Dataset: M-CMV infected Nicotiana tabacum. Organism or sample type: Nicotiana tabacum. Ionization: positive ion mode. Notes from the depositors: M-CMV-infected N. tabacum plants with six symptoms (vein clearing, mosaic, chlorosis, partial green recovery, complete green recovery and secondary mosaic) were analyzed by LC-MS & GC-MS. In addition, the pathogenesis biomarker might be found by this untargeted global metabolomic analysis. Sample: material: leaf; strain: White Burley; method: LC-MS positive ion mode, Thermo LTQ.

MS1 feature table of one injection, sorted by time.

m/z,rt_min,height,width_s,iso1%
473.4,3.25,1.2e4,5,-
467.2,3.25,1.0e4,2,-
315.5,3.25,1.0e4,2,-
527.7,3.26,2.1e4,2,-
492.0,3.26,1.9e4,4,-
162.2,3.26,1.6e4,4,-
365.5,3.26,1.2e4,3,-
492.4,3.27,2.8e4,3,-
516.4,3.27,2.4e4,3,-
493.3,3.27,2.1e4,2,-
231.2,3.27,2.0e4,3,-
497.4,3.27,2.0e4,2,45
487.1,3.27,1.6e4,3,-
482.5,3.27,1.5e4,3,39
252.2,3.27,1.3e4,2,-
489.5,3.27,1.3e4,3,-
350.3,3.27,1.1e4,8,-
293.2,3.27,1.0e4,4,-
440.6,3.27,1.0e4,3,-
526.6,3.27,1.0e4,4,-
226.2,3.27,2.9e4,5,-
194.2,3.27,2.5e4,7,-
158.2,3.27,1.8e4,6,-
423.3,3.27,1.8e4,4,-
488.3,3.27,1.6e4,3,-
157.1,3.27,1.5e4,21,-
524.1,3.27,1.2e4,4,-
586.6,3.27,1.2e4,2,36
540.3,3.28,3.4e4,2,-
481.4,3.28,2.0e4,3,-
262.2,3.28,1.5e4,3,-
179.1,3.28,1.1e4,5,-
515.4,3.28,1.0e4,3,-
390.6,3.28,1.0e4,3,-
268.1,3.29,5.3e4,3,23
240.1,3.29,4.8e4,2,-
463.4,3.29,2.4e4,2,43
273.3,3.29,2.2e4,3,-
409.4,3.29,1.3e4,2,-
341.2,3.29,1.2e4,3,-
159.1,3.30,4.4e4,3,-
404.2,3.30,3.2e4,2,33
649.5,3.30,2.5e4,2,42
219.0,3.30,2.2e4,3,-
441.1,3.30,1.2e4,8,-
306.1,3.30,1.1e4,2,-
644.3,3.30,6.1e4,2,30
336.4,3.31,1.1e4,5,-
225.1,3.32,3.1e4,2,-
149.1,3.32,2.1e4,22,-
312.3,3.33,4.6e4,2,26
379.3,3.33,4.0e4,5,-
338.1,3.33,2.0e4,2,-
518.3,3.33,1.6e4,2,-
413.4,3.33,1.5e4,13,-
407.3,3.33,1.0e4,3,-
406.2,3.33,1.4e4,3,-
294.3,3.33,1.3e4,4,-
365.4,3.33,1.3e4,3,-
663.4,3.33,1.1e4,4,-
352.3,3.33,1.0e4,2,-
441.7,3.33,1.0e4,5,-
303.3,3.34,3.7e4,2,-
491.6,3.34,1.7e4,2,-
839.8,3.34,1.1e4,4,-
688.3,3.35,4.4e4,2,40
364.3,3.35,1.9e4,3,-
401.5,3.35,1.2e4,3,-
222.1,3.35,1.2e4,8,-
710.5,3.35,1.0e4,3,-
703.2,3.35,1.0e4,3,-
837.7,3.35,4.1e4,4,-
726.5,3.35,3.3e4,2,46
315.3,3.35,1.6e4,2,-
316.4,3.35,1.6e4,2,-
429.4,3.35,1.5e4,2,-
496.5,3.35,1.5e4,4,-
119.0,3.35,1.4e4,30,-
282.2,3.35,1.2e4,4,-
430.5,3.36,1.2e4,4,-
685.7,3.37,3.5e4,3,-
215.1,3.37,1.2e4,11,-
260.2,3.38,3.2e4,2,-
838.7,3.38,1.6e4,3,-
427.4,3.38,1.6e4,4,-
446.4,3.38,1.2e4,4,-
564.6,3.38,3.2e4,3,53
268.2,3.38,2.6e4,2,-
869.7,3.38,2.4e4,4,50
443.8,3.38,2.1e4,3,-
262.2,3.38,1.6e4,3,-
273.2,3.38,1.5e4,3,-
229.2,3.38,1.5e4,3,-
435.3,3.38,1.4e4,4,-
261.2,3.38,1.3e4,2,-
228.2,3.38,1.3e4,3,-
468.0,3.38,1.1e4,4,-
343.2,3.39,3.3e4,2,-
445.1,3.39,1.3e4,2,-
270.2,3.40,3.1e4,4,-
411.4,3.40,1.7e4,2,-
444.6,3.40,1.1e4,5,-
357.3,3.41,2.5e4,2,-
543.5,3.41,2.4e4,2,56
272.2,3.41,2.1e4,3,-
381.4,3.41,2.1e4,3,-
246.1,3.41,1.7e4,4,-
519.2,3.41,1.3e4,4,-
459.6,3.41,1.2e4,4,-
449.5,3.41,1.2e4,4,-
541.4,3.41,1.1e4,2,-
573.5,3.41,1.1e4,9,-
349.2,3.41,1.1e4,2,-
329.4,3.41,1.0e4,11,-
538.2,3.41,4.8e4,2,40
536.2,3.41,1.1e4,4,-
552.4,3.41,1.1e4,4,-
358.3,3.41,1.1e4,2,-
551.5,3.42,1.2e4,2,-
378.5,3.42,1.2e4,3,-
384.2,3.42,1.1e4,2,-
718.1,3.43,2.5e4,3,37
434.4,3.43,1.3e4,3,-
467.9,3.43,1.2e4,2,-
415.5,3.44,1.1e4,5,-
173.1,3.44,3.3e4,3,-
233.2,3.44,1.4e4,4,-
443.2,3.44,1.2e4,2,-
379.3,3.46,4.3e4,4,27
192.1,3.46,5.0e4,3,-
86.3,3.46,2.3e4,12,-
214.1,3.46,2.1e4,3,-
191.1,3.46,1.7e4,11,-
175.1,3.46,1.2e4,10,-
440.7,3.46,1.1e4,6,-
80.2,3.46,1.1e4,8,-
608.5,3.47,2.3e4,2,41
313.2,3.47,1.9e4,2,-
193.2,3.47,1.5e4,12,-
272.2,3.48,1.7e4,3,-
378.4,3.48,1.6e4,3,-
384.4,3.48,1.0e4,5,-
481.6,3.49,2.2e4,2,-
176.1,3.49,1.5e4,6,-
244.2,3.49,1.2e4,6,-
685.7,3.49,1.2e4,2,-
383.4,3.49,1.1e4,3,-
664.2,3.49,1.1e4,3,-
482.2,3.50,5.7e4,2,29
361.4,3.50,3.1e4,2,-
347.3,3.50,2.6e4,2,-
378.0,3.50,1.9e4,4,-
91.0,3.50,1.8e4,22,-
362.3,3.50,1.5e4,2,-
407.4,3.50,1.5e4,2,-
474.6,3.50,1.4e4,4,-
309.3,3.50,1.2e4,9,-
363.4,3.50,1.1e4,3,-
538.2,3.50,4.0e4,2,24
115.3,3.50,3.5e4,4,-
174.1,3.50,1.8e4,3,-
342.3,3.50,1.8e4,2,-
446.3,3.50,1.5e4,2,-
245.3,3.50,1.5e4,2,-
536.3,3.50,1.1e4,9,-
537.4,3.50,1.1e4,2,-
366.3,3.50,1.1e4,5,-
543.4,3.50,1.0e4,2,36
128.0,3.51,1.2e4,3,-
666.1,3.52,1.7e4,2,-
331.3,3.52,1.5e4,4,-
581.8,3.52,1.1e4,2,-
394.3,3.52,1.0e4,3,-
326.2,3.52,5.3e4,2,23
666.9,3.52,2.5e4,2,-
667.9,3.52,1.8e4,2,-
778.9,3.52,1.4e4,1,-
305.2,3.53,3.4e4,3,-
292.2,3.54,2.0e4,4,-
350.1,3.54,2.0e4,2,-
355.4,3.54,1.9e4,2,-
358.3,3.54,1.5e4,2,-
453.5,3.54,1.3e4,3,-
344.3,3.55,3.7e4,2,-
216.2,3.55,3.3e4,2,-
345.4,3.55,1.6e4,4,-
821.3,3.55,1.3e4,4,-
485.5,3.56,2.5e4,2,34
335.2,3.56,2.4e4,2,-
316.2,3.56,2.2e4,5,-
480.0,3.56,1.7e4,3,-
652.6,3.56,1.6e4,2,-
306.3,3.56,1.6e4,4,-
467.9,3.56,1.5e4,3,-
523.5,3.57,1.5e4,3,-
476.5,3.57,1.5e4,4,-
320.4,3.57,1.3e4,5,-
594.6,3.57,1.1e4,2,-
315.3,3.57,2.9e4,3,-
242.2,3.57,1.3e4,4,-
